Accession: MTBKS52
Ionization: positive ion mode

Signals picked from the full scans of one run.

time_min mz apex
12.47 137.969 2.5e1
12.47 117.969 9.1e0
12.47 487.164 9.1e0
12.47 127.973 6.8e0
12.48 158.963 6.7e1
12.48 108.020 7.1e0
12.49 139.991 7.7e1
12.49 182.973 7.5e1
12.49 579.296 4.0e1
12.49 620.599 6.1e0
12.49 186.001 5.1e0
12.50 145.957 2.3e1
12.50 178.991 1.7e1
12.51 111.979 1.5e1
12.51 101.502 8.7e0
12.52 141.969 1.1e2
12.52 101.003 6.1e0
12.52 156.994 1.7e1
12.52 126.962 1.5e1
12.52 113.515 5.1e0
12.53 243.885 1.9e1
12.54 108.021 1.1e1
12.54 147.058 4.1e0
12.54 606.557 2.9e0
12.55 100.506 5.2e1
12.55 145.951 2.4e1
12.55 167.989 9.1e0
12.55 172.001 8.1e0
12.56 143.965 5.0e1
12.56 172.984 8.2e0
12.56 114.964 4.0e0
12.56 229.163 3.0e0
12.57 126.962 1.7e1
12.58 513.403 1.8e1
12.58 117.960 1.3e1
12.58 113.031 1.0e1
12.59 149.026 2.8e1
12.59 101.006 1.3e1
12.59 111.966 1.2e1
12.59 619.279 1.0e1
